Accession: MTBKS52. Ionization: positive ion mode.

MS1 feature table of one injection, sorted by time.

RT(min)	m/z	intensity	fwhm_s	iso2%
3.75	154.995	1.7e1	3	-
3.75	143.035	3.0e0	3	-
3.76	452.175	2.3e1	3	-
3.77	158.004	1.8e1	12	-
3.77	124.953	3.0e0	2	-
3.78	451.131	1.6e1	4	-
3.79	171.997	1.0e1	6	-
3.80	597.165	1.8e1	4	-
3.80	682.077	1.6e1	3	-
3.80	1183.302	9.3e0	3	-
3.81	924.643	1.7e1	5	-
3.81	564.144	1.7e1	2	-
3.81	112.019	1.2e1	8	-
3.81	630.059	2.0e0	4	-
3.81	619.112	1.3e1	3	-
3.81	683.071	1.3e1	6	-
3.81	610.097	1.1e1	4	-
3.83	236.947	6.1e0	3	-
3.84	339.048	1.6e1	5	-
3.84	111.984	1.3e1	5	-
3.84	139.992	7.4e0	5	-
3.85	607.624	3.7e1	3	-
3.85	115.971	1.3e1	7	-
3.86	579.133	3.7e1	7	-
3.86	1216.240	2.3e1	6	-
3.86	614.162	1.8e1	5	-
3.86	676.086	1.1e1	8	-
3.86	117.935	8.1e0	5	-
3.86	604.155	1.8e1	2	-
3.86	171.995	8.1e0	2	-
3.87	189.130	6.1e0	3	-
3.88	154.986	1.1e1	6	-
3.89	110.017	1.2e1	3	-
3.90	548.139	2.1e1	2	-
3.90	112.961	1.1e1	4	-
3.90	143.960	8.1e0	8	-
3.91	669.084	1.6e1	4	-
3.92	102.091	9.1e0	5	-
3.93	667.101	3.6e1	4	-
3.94	112.021	1.3e1	6	-
3.94	102.015	9.4e0	5	-
3.94	126.959	5.1e0	4	-
3.95	158.003	1.6e1	7	-
3.95	100.508	9.1e0	11	-
3.96	145.933	1.7e1	3	-
3.96	171.998	9.0e0	4	-
3.97	757.212	2.7e1	4	-
3.98	111.985	1.8e1	7	-
4.02	424.139	1.0e1	4	-
4.02	114.975	8.4e0	6	-
4.03	110.023	1.1e1	4	-
4.03	145.930	1.0e1	5	-
4.03	112.515	4.1e0	4	-
4.03	582.144	8.7e0	5	-
4.04	653.307	1.9e1	3	-
4.04	201.011	7.1e0	5	-
4.05	664.082	2.2e1	3	-
4.05	115.966	1.2e1	8	-
4.08	128.952	3.8e1	2	-
4.08	728.209	2.5e1	4	-
4.08	1295.235	1.5e1	3	-
4.09	422.063	1.3e1	3	-
4.10	102.090	1.1e1	10	-
4.11	612.163	3.0e1	5	-
4.12	143.959	9.1e0	5	-
4.12	137.976	4.1e0	7	-
4.13	452.120	2.3e1	5	-
4.13	159.107	1.7e1	4	-
4.13	598.149	6.1e0	3	-
4.15	610.270	3.1e1	3	-
4.15	171.996	1.3e1	4	-
4.15	100.513	1.0e1	8	-
4.15	115.971	1.0e1	5	-
4.16	112.016	1.8e1	5	-
4.19	102.096	9.0e0	7	-
4.19	137.976	4.1e0	7	-
4.19	159.100	1.8e1	5	-
4.20	112.021	1.4e1	5	-
4.20	643.177	3.7e0	5	-
4.21	110.022	1.4e1	3	-
4.23	115.967	1.7e1	5	-
4.23	100.509	1.2e1	3	-
4.23	758.233	1.1e1	3	-
4.24	143.041	7.1e0	6	-
4.24	592.261	1.1e1	3	-
4.24	156.972	9.9e0	5	-
4.24	143.963	7.6e0	4	-
4.25	237.193	3.4e1	2	-
4.25	110.019	1.7e1	4	-
4.25	112.517	3.0e0	8	-
4.27	646.108	1.8e1	4	-
4.27	690.088	1.2e1	4	-
4.28	633.124	2.3e1	4	-
4.28	139.020	4.1e0	4	-
4.29	536.235	2.6e1	3	-
4.29	325.551	7.1e0	4	-
4.29	185.988	4.4e0	4	-
4.30	947.158	1.3e1	3	-
4.31	169.985	1.7e1	3	-
4.31	149.961	4.1e0	4	-
4.31	695.118	4.1e0	5	-
4.33	156.966	1.3e1	4	-
4.33	147.966	3.0e0	3	-
4.34	112.018	2.6e1	8	-
4.34	158.006	1.5e1	6	-
4.34	145.937	1.3e1	3	-
4.34	139.980	7.1e0	4	-
4.35	182.982	2.1e1	3	-
4.35	130.008	6.1e0	5	-
4.35	612.155	6.1e0	5	-
4.37	140.000	8.1e0	3	-
4.38	339.074	1.6e1	5	-
4.38	111.519	5.1e0	4	-
4.40	755.191	1.4e1	4	-
4.40	516.042	6.1e0	5	-
4.40	745.599	3.0e0	3	-
4.41	665.097	2.0e1	5	-
4.41	1381.359	1.1e1	2	-
4.41	732.642	9.1e0	4	-
4.41	652.634	9.1e0	2	-
4.41	143.964	6.1e0	3	-
4.42	663.126	1.6e1	4	-
4.43	219.109	2.4e1	4	-
4.43	559.060	2.4e1	4	-
4.43	177.061	1.7e1	3	-
4.46	169.981	1.6e1	4	-
4.46	158.003	1.5e1	4	-
4.46	241.892	8.1e0	5	-
4.46	171.995	8.0e0	3	-
4.46	126.961	5.1e0	6	-
4.47	100.507	9.1e0	7	-
4.48	130.009	5.1e0	4	-
4.49	112.969	9.6e0	2	-
4.51	801.237	3.3e1	3	-
4.51	114.971	9.1e0	5	-
4.51	102.086	7.5e0	3	-
4.52	653.136	2.6e1	4	-
4.52	154.992	1.8e1	6	-
4.52	195.918	3.0e0	5	-
4.53	596.172	3.7e1	5	-
4.53	579.178	3.5e1	3	-
4.53	115.963	1.2e1	10	-
4.53	117.932	6.1e0	5	-
4.54	332.219	1.9e1	3	-
4.55	115.967	1.4e1	6	-
4.55	110.021	1.2e1	7	-
4.56	100.506	7.1e0	3	-
4.57	156.972	1.3e1	6	-
4.57	565.161	1.4e1	4	-
4.58	114.968	9.9e0	4	-
4.59	771.676	4.1e0	4	-
4.60	112.017	2.3e1	17	-
4.60	258.880	6.5e0	4	-
4.61	625.184	2.4e1	5	-
4.61	481.255	6.1e0	4	-
4.62	112.524	3.0e0	4	-
4.63	163.137	2.2e1	4	-
4.63	156.967	1.2e1	15	-
4.63	139.990	9.5e0	5	-
4.63	171.992	9.1e0	4	-
4.65	102.097	9.1e0	3	-
4.65	117.935	6.1e0	5	-
4.65	113.015	4.1e0	9	-
4.66	169.981	1.7e1	11	-
4.66	115.965	1.4e1	6	-
4.66	111.520	8.1e0	4	-
4.66	140.968	7.1e0	4	-
4.69	130.016	9.1e0	3	-
4.70	171.995	1.8e1	5	-
4.70	158.001	1.4e1	5	-
4.71	102.021	7.1e0	5	-
4.73	114.971	1.5e1	7	-
4.73	102.089	9.1e0	4	-
4.74	169.976	1.3e1	5	-
4.75	149.039	3.0e0	4	-
4.77	801.242	3.0e1	3	-
4.78	110.020	1.9e1	7	-
4.78	112.967	7.1e0	4	-
4.78	139.027	4.1e0	2	-
4.79	154.992	2.1e1	5	-
4.80	241.893	1.1e1	6	-
4.82	577.160	3.5e1	14	-
4.83	807.225	1.2e1	4	-
4.83	102.093	1.2e1	7	-
4.84	147.049	3.4e1	4	-
4.84	428.079	2.5e1	4	-
4.85	800.189	2.3e1	5	-
4.85	833.209	1.4e1	5	-
4.85	812.685	2.6e1	3	-
4.86	798.166	2.8e1	3	-
4.86	1596.376	2.2e1	5	-
4.86	479.111	1.5e1	4	-
4.86	840.144	1.1e1	3	-
4.86	914.131	1.0e1	4	-
4.86	143.963	9.1e0	5	-
4.87	782.655	1.9e1	3	-
4.88	648.084	3.5e1	5	-
4.88	793.204	3.2e1	5	-
4.88	1256.216	1.2e1	3	-
4.89	870.122	1.2e1	5	-
4.89	184.986	8.2e0	3	-
4.90	509.135	3.6e1	3	-
4.90	100.511	1.4e1	4	-
4.92	112.962	9.1e0	4	-
4.92	111.523	6.1e0	4	-
4.93	207.070	3.7e1	3	-
4.93	595.171	3.1e1	4	-
4.93	111.984	1.8e1	5	-
4.93	789.156	1.1e1	4	-
4.93	236.950	1.0e1	3	-
4.93	201.005	6.6e0	6	-
4.95	251.183	8.1e0	5	-
4.95	428.135	5.1e0	5	-
4.96	114.970	1.5e1	10	-
4.96	102.030	4.1e0	4	-
4.97	100.509	1.5e1	5	-
4.97	139.990	1.4e1	3	-
4.97	115.962	1.2e1	4	-
4.98	624.277	2.0e1	3	-
4.99	102.089	1.1e1	10	-
5.00	112.015	2.0e1	5	-
5.00	171.996	1.6e1	4	-
5.00	690.212	7.1e0	3	-
5.01	111.986	2.5e1	4	-
5.01	143.967	1.3e1	4	-
5.01	534.221	1.5e1	4	-
5.01	140.996	6.0e0	5	-
5.02	624.289	1.9e1	3	-
5.02	193.084	9.1e0	3	-
5.03	493.140	1.6e1	4	-
5.04	493.126	1.8e1	4	-
5.05	100.012	4.1e0	4	-
5.06	117.935	1.0e1	5	-
5.09	478.117	1.5e1	4	-
5.09	111.519	7.1e0	6	-
5.11	140.959	6.1e0	8	-
5.12	307.106	1.7e1	5	-
5.12	351.073	9.1e0	5	-
5.14	594.269	3.6e1	6	-
5.14	595.166	3.3e1	3	-
5.14	112.018	2.5e1	2	-
5.15	158.005	1.8e1	15	-
5.15	115.967	1.7e1	13	-
5.16	154.997	1.8e1	13	-
5.16	112.961	1.1e1	8	-
5.16	838.415	7.1e0	5	-
5.16	111.963	5.1e0	4	-
5.16	147.046	5.1e0	4	-
5.17	101.508	7.1e0	3	-
5.18	171.993	1.0e1	5	-
5.18	241.888	8.7e0	4	-
5.18	142.971	8.6e0	4	-
5.19	594.279	2.5e1	4	-
5.20	111.984	2.3e1	16	-
5.20	111.518	7.1e0	8	-
5.23	159.966	1.3e1	9	-
5.24	169.983	1.8e1	8	-
5.25	112.016	2.7e1	6	-
5.26	149.028	1.5e1	4	-
5.27	550.248	1.6e1	4	-
5.28	757.201	2.7e1	3	-
5.28	522.248	2.5e1	5	-
5.28	126.956	7.1e0	4	-
5.29	633.079	3.5e1	5	-
5.29	522.257	3.2e1	6	-
5.30	1041.200	2.3e1	3	-
5.30	115.970	1.5e1	4	-
5.31	771.210	1.3e1	2	-
5.32	100.011	5.2e0	5	-
5.33	802.204	4.1e0	6	-
5.34	112.019	2.3e1	5	-
5.34	507.111	2.7e1	3	-
5.34	149.130	1.8e1	4	-
5.35	169.976	1.4e1	6	-
5.36	159.968	1.3e1	6	-
5.38	111.520	7.1e0	4	-
5.41	184.988	1.1e1	4	-
5.41	131.966	6.1e0	3	-
5.41	759.198	4.1e0	2	-
5.41	126.952	3.0e0	4	-
5.42	258.878	5.1e0	4	-
5.43	102.128	3.0e0	3	-
5.45	111.523	1.2e1	6	-
5.46	145.932	9.6e0	5	-
5.47	175.146	1.0e1	7	-
5.47	126.963	7.3e0	5	-
5.49	142.962	6.1e0	3	-
5.50	744.222	2.9e1	3	-
5.50	154.991	2.3e1	5	-
5.50	114.975	1.1e1	6	-
5.50	102.010	4.1e0	6	-
5.51	331.088	3.3e1	5	-
5.52	514.163	2.4e1	2	-
5.52	171.996	1.4e1	11	-
5.52	130.003	1.0e1	5	-
5.52	145.957	4.1e0	6	-
5.53	772.241	1.6e1	3	-
5.53	145.926	1.0e1	4	-
5.55	557.172	2.9e1	3	-
5.55	835.282	2.2e1	3	-
5.55	102.085	6.5e0	3	-
5.55	199.998	5.1e0	4	-
5.56	592.205	1.4e1	3	-
5.56	112.958	1.2e1	4	-
5.57	201.015	9.1e0	5	-
5.57	140.965	5.1e0	5	-
5.58	113.020	7.1e0	8	-
5.59	111.983	1.7e1	5	-
5.59	803.243	5.1e0	3	-
5.60	114.967	9.0e0	5	-
5.60	125.985	4.1e0	4	-
5.61	130.012	9.1e0	6	-
5.62	171.993	1.8e1	5	-
5.63	115.969	2.3e1	2	-
5.63	720.232	2.1e1	4	-
5.63	652.239	4.1e0	5	-
5.64	112.958	1.5e1	6	-
5.64	102.024	6.9e0	3	-
5.65	581.285	4.1e0	4	-
5.67	111.518	9.1e0	13	-
5.67	137.986	6.1e0	4	-
5.67	803.214	1.9e1	3	-
5.67	331.082	7.3e0	5	-
5.69	711.203	7.9e0	4	-
5.69	125.968	3.0e0	5	-
5.71	155.000	2.5e1	5	-
5.72	157.002	6.4e0	4	-
5.72	143.958	1.3e1	4	-
5.73	139.988	1.7e1	5	-
5.73	159.969	1.4e1	6	-
5.74	102.012	6.8e0	3	-
5.78	100.512	1.6e1	9	-
5.79	127.965	4.1e0	5	-
5.79	149.024	4.1e0	4	-
5.80	666.233	1.2e1	3	-
5.81	158.001	1.5e1	3	-
5.81	201.012	8.1e0	6	-
5.82	110.020	2.5e1	20	-
5.82	112.014	2.3e1	6	-
5.82	719.212	1.7e1	3	-
5.83	754.249	1.1e1	3	-
5.83	145.937	1.2e1	6	-
5.83	113.021	5.1e0	5	-
5.84	182.981	2.0e1	6	-
5.84	112.960	1.5e1	6	-
5.85	111.516	5.1e0	6	-
5.86	130.014	9.2e0	4	-
5.88	401.143	4.1e0	3	-
5.89	237.959	3.6e1	3	-
5.89	139.039	2.5e1	4	-
5.90	278.991	7.1e0	4	-
5.90	102.011	6.5e0	5	-
5.90	313.910	5.1e0	4	-
5.92	102.091	9.1e0	6	-
5.94	142.971	6.1e0	4	-
5.94	176.977	5.6e0	4	-
5.94	358.145	1.2e1	5	-
5.94	141.001	8.1e0	5	-
5.94	589.191	5.1e0	4	-
5.95	169.977	1.8e1	4	-
5.95	687.185	1.0e1	5	-
5.95	113.013	9.1e0	4	-
5.95	1028.326	7.1e0	5	-
5.96	115.965	1.9e1	11	-
5.96	1048.661	6.1e0	5	-
5.96	114.963	6.1e0	6	-
5.97	165.990	9.1e0	4	-
5.98	158.007	1.8e1	4	-
5.98	145.931	1.6e1	6	-
5.98	184.989	1.5e1	11	-
5.98	114.969	1.2e1	4	-
5.98	159.964	1.1e1	4	-
6.00	241.884	1.2e1	3	-
6.00	143.959	1.1e1	14	-
6.00	149.955	7.3e0	4	-
6.00	100.013	6.1e0	2	-
6.01	111.985	1.9e1	9	-
6.01	112.520	6.1e0	4	-
6.02	142.963	4.2e0	4	-
6.03	303.894	6.1e0	4	-
6.04	156.976	1.7e1	4	-
6.04	775.220	1.2e1	5	-
6.04	117.930	4.1e0	5	-
6.05	111.518	9.1e0	4	-
6.07	114.970	1.1e1	4	-
6.07	741.210	4.1e0	3	-
6.08	353.089	1.9e1	4	-
6.10	100.510	1.6e1	24	-
6.11	102.091	1.1e1	5	-
6.11	112.523	6.1e0	3	-
6.13	169.979	1.6e1	6	-
6.14	117.967	8.4e0	4	-
6.15	145.939	1.2e1	5	-
6.15	112.962	1.0e1	3	-
6.15	111.516	8.1e0	3	-
6.16	182.978	2.1e1	6	-
6.16	143.956	1.4e1	4	-
6.16	114.973	1.4e1	10	-
6.16	115.966	1.7e1	11	-
6.16	102.099	1.1e1	2	-
